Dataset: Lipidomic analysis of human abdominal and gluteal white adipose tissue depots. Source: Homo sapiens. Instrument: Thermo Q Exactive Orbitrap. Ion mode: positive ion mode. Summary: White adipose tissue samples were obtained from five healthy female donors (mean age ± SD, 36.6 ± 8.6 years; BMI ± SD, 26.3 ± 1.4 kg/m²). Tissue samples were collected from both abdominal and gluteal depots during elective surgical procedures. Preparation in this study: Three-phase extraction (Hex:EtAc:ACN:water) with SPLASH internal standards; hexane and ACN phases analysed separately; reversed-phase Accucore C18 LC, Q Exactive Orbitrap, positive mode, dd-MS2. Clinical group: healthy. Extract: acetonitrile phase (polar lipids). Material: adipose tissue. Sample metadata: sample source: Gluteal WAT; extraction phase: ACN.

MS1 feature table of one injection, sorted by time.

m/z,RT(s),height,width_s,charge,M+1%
557.864,1360,4.8e4,43,-,-
448.351,1363,5.4e4,54,-,-
633.807,1363,4.2e4,19,-,-
288.956,1363,3.9e4,57,-,-
263.165,1366,5.3e4,46,-,-
436.858,1366,4.7e4,38,-,-
657.587,1366,4.5e4,22,-,-
925.764,1368,1.3e5,14,-,-
794.725,1368,5.0e4,41,-,-
274.882,1368,5.0e4,27,-,-
810.720,1368,4.8e4,25,-,-
303.290,1368,4.1e4,49,-,-
516.391,1371,4.8e4,110,-,-
465.363,1374,5.8e4,51,-,-
894.811,1374,4.5e4,11,-,-
415.107,1374,4.4e4,59,-,-
846.486,1377,5.3e4,16,-,-
341.269,1377,4.6e4,38,-,-
390.322,1377,4.1e4,19,-,-
899.747,1379,1.0e5,11,-,-
886.771,1379,5.0e4,49,-,-
464.912,1382,5.0e4,43,-,-
816.570,1382,5.0e4,38,-,-
408.919,1382,4.8e4,53,-,-
335.257,1382,4.6e4,35,-,-
675.417,1382,4.6e4,41,-,-
336.239,1382,4.3e4,41,-,-
625.851,1382,3.9e4,22,-,-
629.098,1385,3.8e4,24,-,-
402.359,1387,5.1e4,51,-,-
593.443,1387,5.1e4,24,-,-
313.098,1387,4.8e4,29,-,-
338.342,1387,4.2e4,19,-,-
898.796,1390,4.8e4,51,-,-
479.107,1393,5.0e4,21,-,-
457.276,1393,4.9e4,75,-,-
461.365,1393,4.3e4,24,-,-
852.802,1395,2.8e5,21,1,64
857.758,1395,2.2e5,19,1,58
582.863,1395,5.8e4,224,-,-
703.868,1395,5.0e4,38,-,-
450.897,1395,4.5e4,43,-,-
261.093,1395,4.4e4,19,-,-
379.253,1398,5.7e4,57,-,-
845.801,1401,7.2e4,378,-,-
659.515,1401,5.5e4,67,-,-
461.328,1401,5.2e4,80,-,-
453.167,1401,5.1e4,37,-,-
837.738,1401,4.9e4,120,-,-
502.411,1401,4.9e4,88,-,-
891.786,1401,4.8e4,56,-,-
356.389,1403,6.2e4,173,-,-
797.744,1406,5.3e4,16,-,-
460.293,1406,4.9e4,35,-,-
436.859,1409,5.8e4,77,-,-
264.929,1409,4.7e4,109,-,-
481.285,1414,5.8e4,88,-,-
906.775,1417,5.5e4,51,-,-
465.363,1417,4.7e4,66,-,-
476.331,1419,5.3e4,67,-,-
852.732,1419,4.8e4,32,-,-
820.740,1419,4.4e4,11,-,-
255.979,1419,4.1e4,24,-,-
974.815,1422,5.8e4,293,-,-
391.342,1422,4.2e4,48,-,-
932.866,1425,7.2e4,11,-,-
937.822,1425,5.6e4,11,-,-
271.116,1425,5.3e4,50,-,-
894.810,1425,4.9e4,29,-,-
726.625,1425,4.4e4,24,-,-
803.545,1425,4.3e4,42,-,-
326.233,1425,4.0e4,21,-,-
593.443,1427,5.3e4,19,-,-
363.172,1427,5.0e4,53,-,-
329.160,1427,4.5e4,32,-,-
479.107,1427,4.0e4,24,-,-
585.478,1430,5.0e4,21,-,-
729.520,1433,4.6e4,32,-,-
797.744,1433,4.2e4,16,-,-
300.217,1433,4.1e4,13,-,-
833.243,1435,5.4e4,99,-,-
684.614,1435,5.2e4,56,-,-
810.719,1435,4.4e4,53,-,-
615.458,1435,4.4e4,50,-,-
267.232,1435,4.4e4,72,-,-
571.429,1435,3.9e4,24,-,-
280.236,1435,3.8e4,27,-,-
286.908,1438,5.6e4,42,-,-
329.361,1438,4.9e4,61,-,-
911.806,1441,1.3e5,16,1,63
906.849,1441,1.1e5,16,1,87
341.094,1443,5.1e4,50,-,-
347.316,1446,5.6e4,27,-,-
255.196,1446,5.2e4,53,-,-
674.776,1446,4.2e4,16,-,-
703.868,1449,4.8e4,24,-,-
408.919,1449,4.4e4,21,-,-
336.239,1451,5.5e4,66,-,-
761.222,1451,4.7e4,127,-,-
855.744,1451,4.4e4,43,-,-
537.168,1454,6.5e4,58,-,-
672.779,1454,5.2e4,69,-,-
627.238,1454,4.9e4,29,-,-
326.342,1454,3.9e4,35,-,-
885.789,1457,6.6e4,11,-,-
532.883,1457,5.2e4,82,-,-
263.165,1457,5.0e4,69,-,-
311.295,1457,4.8e4,66,-,-
532.386,1457,4.0e4,19,-,-
880.832,1459,8.6e4,19,-,-
787.843,1462,1.0e5,533,-,-
675.416,1465,5.3e4,48,-,-
516.391,1465,4.6e4,21,-,-
271.116,1465,4.5e4,24,-,-
363.172,1465,4.3e4,19,-,-
478.928,1467,4.5e4,27,-,-
767.786,1470,4.7e4,37,-,-
518.370,1470,4.0e4,35,-,-
853.731,1472,4.6e4,19,-,-
325.200,1472,4.5e4,101,-,-
746.565,1472,4.5e4,27,-,-
810.752,1472,4.3e4,21,-,-
879.822,1475,4.6e4,61,-,-
270.316,1478,5.5e4,88,-,-
687.444,1478,4.8e4,19,-,-
643.836,1480,5.0e4,56,-,-
312.253,1480,4.8e4,133,-,-
291.872,1480,4.5e4,19,-,-
300.217,1483,4.5e4,72,-,-
684.614,1486,5.1e4,24,-,-
396.908,1486,4.8e4,43,-,-
726.625,1486,4.7e4,19,-,-
855.743,1486,4.1e4,24,-,-
566.571,1488,5.5e4,61,-,-
846.486,1488,5.2e4,37,-,-
347.316,1488,4.0e4,21,-,-
601.472,1491,5.8e4,174,-,-
264.929,1491,4.7e4,32,-,-
657.587,1491,4.4e4,29,-,-
479.107,1494,5.7e4,56,-,-
774.275,1494,5.7e4,53,-,-
402.359,1494,5.4e4,101,-,-
436.859,1494,5.0e4,53,-,-
369.429,1494,5.0e4,56,-,-
516.391,1494,5.0e4,45,-,-
303.140,1494,4.6e4,19,-,-
659.515,1496,5.7e4,93,-,-
633.808,1496,5.6e4,35,-,-
418.349,1496,5.0e4,27,-,-
299.148,1499,4.7e4,165,-,-
502.411,1499,4.6e4,43,-,-
879.748,1502,5.4e4,104,-,-
906.776,1502,5.3e4,61,-,-
820.740,1502,5.1e4,45,-,-
475.416,1502,4.9e4,24,-,-
830.808,1504,5.6e4,199,-,-
408.918,1504,5.4e4,85,-,-
964.786,1510,7.4e4,229,-,-
833.243,1510,5.1e4,40,-,-
267.232,1510,4.4e4,24,-,-
838.840,1512,1.7e5,543,-,-
537.168,1512,4.4e4,16,-,-
767.785,1515,5.0e4,35,-,-
460.293,1515,4.5e4,29,-,-
624.931,1515,4.3e4,40,-,-
300.114,1518,4.4e4,16,-,-
261.149,1518,4.4e4,29,-,-
674.776,1520,5.7e4,69,-,-
391.342,1520,5.1e4,82,-,-
703.868,1523,6.3e4,72,-,-
643.836,1523,5.3e4,69,-,-
307.190,1523,5.2e4,208,-,-
406.954,1526,6.5e4,360,-,-
891.786,1526,6.2e4,173,-,-
794.725,1526,5.5e4,64,-,-
894.810,1526,4.9e4,48,-,-
333.335,1528,5.7e4,240,-,-
687.444,1528,5.7e4,27,-,-
820.780,1528,5.6e4,202,-,-
699.598,1528,5.5e4,127,-,-
613.561,1528,5.2e4,165,-,-
369.264,1528,5.1e4,40,-,-
372.167,1528,4.8e4,45,-,-
810.751,1528,4.7e4,19,-,-
291.872,1528,4.5e4,24,-,-
567.893,1531,9.2e4,640,-,-
896.798,1531,8.6e4,267,-,-
464.913,1531,5.5e4,199,-,-
357.204,1531,4.9e4,61,-,-
635.881,1534,7.1e4,439,-,-
303.290,1534,5.1e4,77,-,-
683.602,1534,4.2e4,24,-,-
368.884,1536,5.2e4,43,-,-
409.373,1539,4.5e4,109,-,-
761.222,1539,4.4e4,24,-,-
557.864,1542,5.6e4,82,-,-
392.938,1547,5.2e4,240,-,-
415.107,1547,4.7e4,21,-,-
264.929,1549,5.2e4,13,-,-
356.289,1549,5.2e4,11,-,-
542.929,1552,5.9e4,277,-,-
528.913,1552,5.4e4,212,-,-
325.238,1552,4.2e4,27,-,-
281.212,1555,4.7e4,37,-,-
767.786,1557,4.1e4,29,-,-
353.902,1557,3.9e4,27,-,-
774.275,1560,6.1e4,141,-,-
585.478,1560,6.0e4,120,-,-
298.246,1560,5.4e4,245,-,-
627.238,1560,5.1e4,93,-,-
532.883,1563,6.2e4,24,-,-
402.359,1563,4.7e4,43,-,-
556.944,1565,7.3e4,290,-,-
311.127,1565,6.4e4,460,-,-
481.285,1565,6.2e4,143,-,-
833.243,1565,5.6e4,119,-,-
561.111,1565,4.7e4,37,-,-
383.316,1565,4.0e4,29,-,-
488.359,1568,7.4e4,1125,-,-
837.737,1568,5.2e4,53,-,-
413.239,1568,4.5e4,135,-,-
369.429,1568,4.4e4,27,-,-
460.293,1571,4.9e4,29,-,-
372.167,1571,4.8e4,19,-,-
886.769,1581,6.1e4,159,-,-
489.877,1581,6.0e4,282,-,-
312.253,1581,5.7e4,21,-,-
436.859,1581,5.0e4,16,-,-
852.732,1581,4.9e4,50,-,-
432.919,1584,6.2e4,277,-,-
317.306,1584,4.2e4,27,-,-
457.276,1587,5.9e4,141,-,-
893.801,1592,8.6e4,963,1,68
888.767,1592,5.9e4,93,-,-
263.165,1592,5.2e4,133,-,-
767.785,1592,4.6e4,32,-,-
553.416,1592,4.0e4,19,-,-
297.207,1592,3.9e4,21,-,-
391.342,1595,6.6e4,141,-,-
311.295,1595,6.3e4,93,-,-
726.625,1595,4.8e4,64,-,-
408.918,1595,4.6e4,48,-,-
624.933,1595,4.5e4,13,-,-
296.231,1595,4.5e4,24,-,-
321.241,1595,3.9e4,24,-,-
794.725,1597,6.7e4,111,-,-
357.204,1597,5.5e4,13,-,-
908.793,1597,5.0e4,37,-,-
803.544,1597,4.8e4,35,-,-
356.289,1597,4.8e4,53,-,-
450.897,1600,5.4e4,181,-,-
267.233,1600,4.4e4,16,-,-
481.285,1600,4.2e4,16,-,-
708.515,1603,4.8e4,21,-,-
381.342,1603,4.4e4,27,-,-
558.511,1605,5.0e4,40,-,-
502.412,1605,4.7e4,21,-,-
566.571,1608,6.3e4,133,-,-
272.223,1608,4.1e4,21,-,-
699.597,1611,6.8e4,191,-,-
684.614,1611,6.1e4,35,-,-
879.748,1611,5.5e4,35,-,-
329.160,1611,5.2e4,74,-,-
546.916,1611,4.4e4,16,-,-
274.189,1613,4.2e4,16,-,-
548.348,1613,4.2e4,27,-,-
282.280,1616,7.3e4,667,-,-
293.869,1616,5.7e4,32,-,-
270.316,1616,5.1e4,109,-,-
761.222,1619,6.0e4,191,-,-
329.361,1619,5.7e4,149,-,-
448.281,1619,5.0e4,27,-,-
436.859,1619,4.5e4,24,-,-
894.812,1621,6.2e4,19,-,-
810.719,1621,5.9e4,109,-,-
476.331,1621,5.8e4,170,-,-
687.444,1621,5.6e4,16,-,-
480.370,1621,5.1e4,24,-,-
481.285,1621,4.8e4,21,-,-
832.242,1624,6.5e4,215,-,-
356.389,1624,5.6e4,329,-,-
389.269,1624,4.9e4,69,-,-
357.204,1624,4.4e4,11,-,-
549.508,1627,2.5e5,444,1,24
648.464,1627,9.3e4,417,-,-
701.256,1627,7.3e4,628,-,-
283.840,1627,5.4e4,16,-,-
252.204,1627,5.4e4,24,-,-
261.243,1627,5.0e4,35,-,-
298.246,1627,4.9e4,24,-,-
251.001,1629,2.7e5,576,-,-
317.306,1629,5.9e4,72,-,-
256.821,1629,5.1e4,45,-,-
326.233,1629,4.4e4,29,-,-
252.051,1632,1.0e5,625,-,-
264.853,1632,6.3e4,111,-,-
415.107,1632,6.1e4,69,-,-
341.233,1632,5.6e4,181,-,-
338.342,1632,5.5e4,50,-,-
328.257,1632,4.8e4,50,-,-
325.200,1632,4.8e4,42,-,-
461.365,1632,4.7e4,19,-,-
417.818,1634,6.5e4,80,-,-
627.237,1634,6.3e4,191,-,-
502.411,1634,5.5e4,21,-,-
485.806,1634,5.4e4,93,-,-
820.740,1634,5.2e4,82,-,-
422.327,1637,1.5e5,244,-,-
270.280,1637,1.1e5,555,-,-
359.859,1637,9.9e4,305,-,-
276.879,1637,6.6e4,170,-,-
281.843,1637,5.6e4,64,-,-
907.779,1637,4.7e4,24,-,-
313.163,1637,4.7e4,32,-,-
450.359,1640,7.6e4,548,-,-
363.172,1642,7.3e4,218,-,-
399.348,1642,5.4e4,32,-,-
886.768,1642,5.0e4,16,-,-
281.212,1642,5.0e4,37,-,-
797.743,1642,5.0e4,66,-,-
351.253,1642,4.9e4,21,-,-
390.799,1642,4.7e4,27,-,-
874.787,1642,4.5e4,40,-,-
265.217,1645,1.2e5,830,-,-
274.882,1645,9.7e4,465,-,-
269.175,1645,7.3e4,508,-,-
879.822,1645,5.3e4,27,-,-
460.784,1645,4.3e4,42,-,-
637.306,1648,1.8e5,769,-,-
325.293,1648,5.8e4,138,-,-
419.815,1648,5.8e4,98,-,-
361.857,1648,5.3e4,95,-,-
333.000,1648,5.3e4,50,-,-
407.280,1648,5.0e4,29,-,-
567.893,1648,4.8e4,29,-,-
448.281,1648,4.7e4,16,-,-
288.956,1650,1.0e5,369,-,-
332.840,1650,7.4e4,146,-,-
404.822,1650,5.1e4,27,-,-
284.962,1653,2.7e5,401,-,-
497.832,1653,7.9e4,494,-,-
670.563,1653,6.5e4,154,-,-
425.366,1656,1.1e5,801,-,-
347.316,1656,5.4e4,45,-,-
353.231,1656,4.9e4,34,-,-
456.318,1656,4.2e4,16,-,-
286.959,1658,2.9e5,372,-,-
256.264,1658,1.6e5,1004,-,-
563.823,1658,1.1e5,507,-,-
475.416,1658,8.2e4,207,-,-
555.791,1658,5.3e4,80,-,-
810.719,1658,5.2e4,29,-,-
313.163,1658,4.8e4,16,-,-
357.204,1658,4.8e4,21,-,-
553.794,1658,4.8e4,42,-,-
553.198,1658,4.4e4,42,-,-
528.772,1661,5.5e4,58,-,-
487.803,1661,5.2e4,27,-,-
891.786,1664,5.4e4,19,-,-
344.866,1666,1.6e5,483,-,-
429.844,1666,9.3e4,588,-,-
329.160,1666,5.5e4,77,-,-
879.748,1666,5.3e4,45,-,-
468.816,1669,1.4e5,348,-,-
301.901,1669,1.0e5,1004,-,-
291.872,1669,7.6e4,204,-,-
392.796,1669,7.0e4,125,-,-
304.249,1669,5.4e4,111,-,-
855.742,1669,5.4e4,48,-,-
518.370,1669,4.9e4,27,-,-
356.289,1669,4.6e4,32,-,-
577.520,1669,4.5e4,27,-,-
267.172,1672,1.5e5,1287,-,-
402.825,1672,1.4e5,369,-,-
459.303,1672,8.4e4,1028,-,-
266.850,1672,6.6e4,61,-,-
259.191,1674,1.4e5,726,-,-
495.835,1674,1.3e5,558,-,-
263.082,1674,8.6e4,396,-,-
531.409,1674,6.4e4,553,-,-
675.416,1674,6.2e4,271,-,-
837.738,1674,5.7e4,56,-,-
894.811,1674,5.6e4,29,-,-
312.254,1674,5.6e4,32,-,-
493.123,1674,5.6e4,32,-,-
271.116,1674,5.6e4,64,-,-
341.233,1674,5.4e4,80,-,-
338.343,1674,5.2e4,24,-,-
448.281,1677,5.0e4,40,-,-
297.207,1677,4.2e4,27,-,-
646.381,1680,3.2e5,803,-,-
400.828,1680,1.5e5,393,-,-
336.239,1680,5.7e4,138,-,-
405.265,1680,5.2e4,37,-,-
252.189,1682,1.2e5,1284,-,-
313.098,1682,1.0e5,367,-,-
615.487,1682,9.4e4,1190,-,-
684.614,1682,5.3e4,56,-,-
325.238,1682,5.2e4,117,-,-
409.257,1682,5.1e4,45,-,-
